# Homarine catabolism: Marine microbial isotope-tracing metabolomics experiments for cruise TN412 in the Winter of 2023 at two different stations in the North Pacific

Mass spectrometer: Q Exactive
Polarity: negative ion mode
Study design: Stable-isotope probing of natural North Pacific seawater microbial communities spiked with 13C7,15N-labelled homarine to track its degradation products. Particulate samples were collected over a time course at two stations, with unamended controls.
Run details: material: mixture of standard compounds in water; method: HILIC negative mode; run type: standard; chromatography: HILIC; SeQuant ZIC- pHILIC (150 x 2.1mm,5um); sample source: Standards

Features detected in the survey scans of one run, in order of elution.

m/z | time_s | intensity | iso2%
162.067 | 1254 | 1.6e5 | -
123.055 | 1254 | 1.5e5 | -
124.051 | 1254 | 1.4e5 | -
189.078 | 1254 | 1.4e5 | -
187.062 | 1254 | 1.4e5 | -
90.009 | 1254 | 1.3e5 | -
125.035 | 1254 | 1.3e5 | -
144.056 | 1254 | 1.3e5 | -
93.008 | 1254 | 1.2e5 | -
177.078 | 1254 | 1.1e5 | -
116.024 | 1254 | 1.1e5 | -
186.078 | 1254 | 1.1e5 | -
160.051 | 1254 | 1.0e5 | -
161.046 | 1254 | 1.0e5 | -
99.019 | 1254 | 9.9e4 | -
172.062 | 1254 | 9.9e4 | -
133.040 | 1254 | 9.5e4 | -
61.036 | 1254 | 9.1e4 | -
146.035 | 1254 | 8.3e4 | -
69.008 | 1254 | 7.4e4 | -
146.071 | 1254 | 7.3e4 | -
89.013 | 1254 | 7.1e4 | -
173.046 | 1254 | 7.0e4 | -
119.024 | 1254 | 6.9e4 | -
94.029 | 1254 | 6.9e4 | -
174.066 | 1254 | 6.6e4 | -
190.073 | 1254 | 6.5e4 | -
108.056 | 1254 | 6.4e4 | -
166.062 | 1254 | 6.0e4 | -
164.046 | 1254 | 5.7e4 | -
198.078 | 1254 | 5.6e4 | -
216.089 | 1254 | 5.4e4 | -
185.082 | 1254 | 5.2e4 | -
96.056 | 1254 | 5.1e4 | -
120.019 | 1254 | 5.0e4 | -
67.029 | 1254 | 5.0e4 | -
140.046 | 1254 | 4.7e4 | -
212.963 | 1254 | 4.4e4 | -
137.035 | 1255 | 7.4e4 | -
150.030 | 1255 | 5.7e4 | -
124.077 | 1255 | 3.0e4 | -
111.055 | 1256 | 1.2e5 | -
97.040 | 1256 | 1.2e5 | -
146.024 | 1257 | 5.4e4 | -
122.967 | 1257 | 4.9e4 | -
211.278 | 1257 | 4.8e4 | -
151.039 | 1257 | 4.6e4 | -
138.066 | 1258 | 1.2e5 | -
134.071 | 1258 | 5.2e4 | -
232.949 | 1258 | 1.9e5 | -
196.940 | 1258 | 5.6e4 | -
102.055 | 1258 | 5.0e4 | -
177.935 | 1258 | 4.9e4 | -
61.027 | 1259 | 8.0e4 | -
114.019 | 1259 | 5.9e4 | -
237.915 | 1259 | 3.8e4 | -
84.019 | 1259 | 3.7e4 | -
199.170 | 1260 | 5.9e4 | -
238.892 | 1260 | 4.9e4 | -
157.011 | 1261 | 4.7e4 | -
148.112 | 1262 | 6.0e4 | -
143.070 | 1262 | 4.1e4 | -
334.885 | 1262 | 3.4e4 | -
141.001 | 1264 | 1.2e5 | -
149.046 | 1264 | 8.2e4 | -
71.013 | 1266 | 5.4e4 | -
210.059 | 1267 | 1.7e5 | -
92.049 | 1267 | 1.2e5 | -
61.036 | 1267 | 7.5e4 | -
212.876 | 1267 | 5.1e4 | -
82.960 | 1268 | 4.5e4 | -
284.268 | 1269 | 6.5e4 | -
212.963 | 1269 | 4.8e4 | -
246.914 | 1269 | 4.6e4 | -
87.019 | 1269 | 3.6e4 | -
133.032 | 1269 | 3.5e4 | -
166.950 | 1270 | 3.7e4 | -
283.629 | 1271 | 4.9e4 | -
237.124 | 1272 | 4.1e4 | -
61.003 | 1273 | 7.8e4 | -
214.939 | 1273 | 4.7e4 | -
314.886 | 1273 | 4.3e4 | -
165.040 | 1273 | 3.2e4 | -
115.003 | 1274 | 2.9e4 | -
141.000 | 1276 | 1.2e5 | -
238.892 | 1276 | 5.2e4 | -
143.071 | 1276 | 3.2e4 | -
334.885 | 1277 | 3.5e4 | -
139.937 | 1278 | 9.1e4 | -
72.008 | 1278 | 4.8e4 | -
138.030 | 1278 | 3.7e4 | -
212.876 | 1278 | 3.3e4 | -
268.933 | 1280 | 5.4e4 | -
226.918 | 1280 | 5.2e4 | -
354.904 | 1280 | 4.2e4 | -
148.112 | 1281 | 5.6e4 | -
76.981 | 1281 | 4.8e4 | -
96.056 | 1281 | 3.4e4 | -
234.945 | 1281 | 3.3e4 | -
122.035 | 1282 | 1.5e5 | -
61.027 | 1282 | 8.9e4 | -
123.019 | 1282 | 6.6e4 | -
108.056 | 1282 | 5.1e4 | -
157.011 | 1282 | 4.6e4 | -
254.932 | 1283 | 1.4e5 | -
109.941 | 1285 | 1.3e5 | -
122.967 | 1285 | 6.2e4 | -
212.963 | 1285 | 4.6e4 | -
87.019 | 1285 | 2.9e4 | -
169.098 | 1286 | 3.8e4 | -
246.914 | 1287 | 8.0e4 | -
61.004 | 1287 | 6.1e4 | -
176.046 | 1287 | 5.1e4 | -
166.951 | 1288 | 4.4e4 | -
121.028 | 1289 | 1.6e5 | -
136.948 | 1289 | 6.9e4 | -
212.132 | 1289 | 6.7e4 | -
199.170 | 1289 | 6.6e4 | -
117.928 | 1289 | 4.7e4 | -
100.039 | 1290 | 4.7e4 | -
220.944 | 1291 | 4.6e4 | -
288.908 | 1291 | 4.0e4 | -
84.008 | 1292 | 6.7e4 | -
111.936 | 1292 | 6.1e4 | -
168.041 | 1292 | 3.1e4 | -
71.013 | 1293 | 5.9e4 | -
116.024 | 1294 | 8.0e4 | -
89.013 | 1294 | 5.9e4 | -
102.055 | 1294 | 5.4e4 | -
143.070 | 1294 | 4.5e4 | -
211.278 | 1294 | 4.0e4 | -
66.009 | 1295 | 1.9e5 | -
108.019 | 1295 | 1.5e5 | -
97.040 | 1295 | 1.1e5 | -
119.024 | 1295 | 9.9e4 | -
177.078 | 1295 | 9.4e4 | -
172.062 | 1295 | 8.6e4 | -
146.071 | 1295 | 8.0e4 | -
138.030 | 1295 | 7.1e4 | -
84.019 | 1295 | 6.6e4 | -
184.062 | 1295 | 5.8e4 | -
226.936 | 1295 | 5.2e4 | -
154.061 | 1295 | 4.5e4 | -
176.057 | 1295 | 3.0e4 | -
133.040 | 1296 | 7.7e4 | -
212.017 | 1296 | 7.2e4 | -
122.967 | 1296 | 4.4e4 | -
104.024 | 1296 | 4.3e4 | -
225.089 | 1296 | 3.9e4 | -
141.000 | 1297 | 1.6e5 | -
166.062 | 1297 | 1.0e5 | -
120.019 | 1297 | 7.7e4 | -
193.073 | 1297 | 7.2e4 | -
110.043 | 1297 | 7.1e4 | -
112.039 | 1297 | 6.1e4 | -
272.942 | 1297 | 4.9e4 | -
169.097 | 1297 | 3.4e4 | -
109.941 | 1298 | 1.3e5 | -
187.062 | 1298 | 1.2e5 | -
61.027 | 1298 | 9.4e4 | -
190.073 | 1298 | 7.7e4 | -
165.077 | 1298 | 4.7e4 | -
131.035 | 1299 | 2.0e5 | -
81.045 | 1299 | 1.9e5 | -
110.035 | 1299 | 1.9e5 | -
133.051 | 1299 | 1.9e5 | -
157.051 | 1299 | 1.9e5 | -
123.055 | 1299 | 1.9e5 | -
175.062 | 1299 | 1.9e5 | -
124.051 | 1299 | 1.8e5 | -
159.067 | 1299 | 1.7e5 | -
125.035 | 1299 | 1.7e5 | -
171.067 | 1299 | 1.6e5 | -
111.055 | 1299 | 1.6e5 | -
189.078 | 1299 | 1.5e5 | -
101.060 | 1299 | 1.4e5 | -
147.067 | 1299 | 1.4e5 | -
108.019 | 1299 | 1.4e5 | -
93.008 | 1299 | 1.4e5 | -
137.035 | 1299 | 1.3e5 | -
111.019 | 1299 | 1.3e5 | -
149.046 | 1299 | 1.2e5 | -
144.056 | 1299 | 1.1e5 | -
152.046 | 1299 | 1.1e5 | -
94.029 | 1299 | 1.0e5 | -
146.035 | 1299 | 1.0e5 | -
69.008 | 1299 | 9.9e4 | -
164.046 | 1299 | 9.9e4 | -
160.051 | 1299 | 9.8e4 | -
123.019 | 1299 | 9.7e4 | -
113.035 | 1299 | 9.5e4 | -
186.078 | 1299 | 9.5e4 | -
161.046 | 1299 | 9.2e4 | -
96.008 | 1299 | 8.9e4 | -
96.056 | 1299 | 8.9e4 | -
139.050 | 1299 | 8.4e4 | -
198.078 | 1299 | 8.4e4 | -
178.062 | 1299 | 8.3e4 | -
202.073 | 1299 | 8.1e4 | -
191.057 | 1299 | 7.9e4 | -
